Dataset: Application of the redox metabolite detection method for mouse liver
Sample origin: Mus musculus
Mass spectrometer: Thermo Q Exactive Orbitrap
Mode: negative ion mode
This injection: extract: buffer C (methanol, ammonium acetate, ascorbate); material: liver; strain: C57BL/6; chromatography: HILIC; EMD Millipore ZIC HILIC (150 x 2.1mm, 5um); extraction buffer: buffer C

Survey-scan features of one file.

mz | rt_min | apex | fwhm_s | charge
124.988 | 6.07 | 3.9e4 | 22 | -
208.986 | 6.07 | 3.7e4 | 30 | -
126.020 | 6.07 | 3.5e4 | 19 | -
127.004 | 6.07 | 3.4e4 | 12 | -
485.203 | 6.07 | 3.2e4 | 16 | -
72.993 | 6.07 | 2.9e4 | 37 | -
236.105 | 6.07 | 2.5e4 | 3 | -
159.030 | 6.07 | 2.2e4 | 9 | -
364.053 | 6.09 | 9.5e4 | 16 | -
96.977 | 6.09 | 9.4e4 | 18 | -
322.060 | 6.09 | 5.8e4 | 12 | -
131.024 | 6.09 | 2.6e4 | 13 | -
93.018 | 6.09 | 2.5e4 | 15 | -
225.150 | 6.09 | 2.3e4 | 3 | -
411.141 | 6.09 | 2.3e4 | 21 | -
348.029 | 6.12 | 9.8e4 | 18 | -
495.119 | 6.12 | 5.5e4 | 20 | -
157.051 | 6.12 | 2.2e4 | 15 | -
149.010 | 6.14 | 3.4e4 | 21 | -
154.015 | 6.14 | 3.3e4 | 89 | -
153.092 | 6.14 | 2.8e4 | 95 | -
103.004 | 6.14 | 2.2e4 | 35 | -
94.978 | 6.14 | 2.1e4 | 9 | -
236.005 | 6.17 | 1.8e5 | 55 | -
175.025 | 6.17 | 1.7e5 | 22 | -
361.089 | 6.17 | 1.4e5 | 9 | 1
96.977 | 6.17 | 1.1e5 | 6 | -
102.020 | 6.17 | 1.0e5 | 37 | -
225.065 | 6.17 | 9.9e4 | 20 | 1
340.071 | 6.17 | 6.2e4 | 13 | -
154.058 | 6.17 | 6.0e4 | 18 | -
169.062 | 6.17 | 5.5e4 | 13 | -
145.062 | 6.17 | 4.3e4 | 16 | -
127.051 | 6.17 | 3.8e4 | 12 | -
125.900 | 6.17 | 2.9e4 | 45 | -
366.040 | 6.17 | 2.6e4 | 11 | -
467.193 | 6.17 | 2.5e4 | 15 | -
86.025 | 6.17 | 2.5e4 | 41 | -
321.046 | 6.17 | 2.4e4 | 6 | -
320.162 | 6.17 | 2.4e4 | 12 | -
357.126 | 6.17 | 2.3e4 | 6 | -
162.958 | 6.17 | 2.2e4 | 10 | -
287.004 | 6.17 | 2.2e4 | 12 | -
301.141 | 6.17 | 2.1e4 | 13 | -
289.037 | 6.18 | 4.6e4 | 3 | -
83.014 | 6.19 | 1.1e5 | 49 | -
144.030 | 6.19 | 8.1e4 | 25 | -
202.109 | 6.19 | 6.0e4 | 27 | -
209.054 | 6.19 | 5.9e4 | 16 | -
173.540 | 6.19 | 5.4e4 | 19 | -
159.078 | 6.19 | 4.5e4 | 19 | -
336.058 | 6.19 | 3.5e4 | 12 | -
369.008 | 6.19 | 3.3e4 | 15 | -
195.051 | 6.19 | 2.8e4 | 37 | -
125.072 | 6.19 | 2.7e4 | 12 | -
349.031 | 6.19 | 2.6e4 | 15 | -
149.061 | 6.19 | 2.3e4 | 12 | -
164.057 | 6.19 | 2.2e4 | 6 | -
194.991 | 6.22 | 7.4e4 | 40 | -
309.280 | 6.22 | 3.0e4 | 6 | -
183.103 | 6.22 | 2.8e4 | 196 | -
127.004 | 6.22 | 2.7e4 | 21 | -
150.040 | 6.22 | 2.6e4 | 10 | -
140.035 | 6.22 | 2.2e4 | 22 | -
399.081 | 6.22 | 2.2e4 | 10 | -
145.124 | 6.24 | 4.7e4 | 71 | -
93.019 | 6.24 | 3.9e4 | 10 | -
125.995 | 6.24 | 3.8e4 | 16 | -
265.057 | 6.24 | 3.1e4 | 14 | -
100.040 | 6.24 | 3.0e4 | 78 | -
383.071 | 6.24 | 2.6e4 | 8 | -
167.038 | 6.24 | 2.3e4 | 13 | -
118.015 | 6.24 | 2.2e4 | 16 | -
145.087 | 6.24 | 2.2e4 | 42 | -
126.987 | 6.26 | 7.1e4 | 18 | -
148.033 | 6.26 | 3.6e4 | 33 | -
207.012 | 6.26 | 2.2e4 | 16 | -
361.042 | 6.26 | 2.1e4 | 6 | -
338.073 | 6.28 | 9.2e4 | 14 | 1
383.047 | 6.29 | 1.4e5 | 42 | 1
317.019 | 6.29 | 1.1e5 | 15 | -
228.993 | 6.29 | 7.8e4 | 28 | -
107.934 | 6.29 | 2.7e4 | 18 | -
366.105 | 6.29 | 2.5e4 | 14 | -
457.175 | 6.29 | 2.2e4 | 20 | -
97.030 | 6.29 | 2.2e4 | 21 | -
119.035 | 6.31 | 1.9e5 | 20 | -
130.051 | 6.31 | 3.7e4 | 28 | -
152.035 | 6.31 | 3.3e4 | 76 | -
142.051 | 6.31 | 2.8e4 | 7 | -
131.071 | 6.31 | 2.2e4 | 6 | -
74.991 | 6.34 | 7.3e4 | 39 | -
142.015 | 6.34 | 5.7e4 | 17 | -
353.037 | 6.34 | 2.3e4 | 12 | -
265.093 | 6.34 | 2.1e4 | 9 | -
161.009 | 6.36 | 9.5e4 | 27 | -
330.047 | 6.36 | 4.2e4 | 5 | -
289.037 | 6.36 | 3.5e4 | 3 | -
163.113 | 6.36 | 3.2e4 | 33 | -
136.974 | 6.36 | 2.7e4 | 14 | -
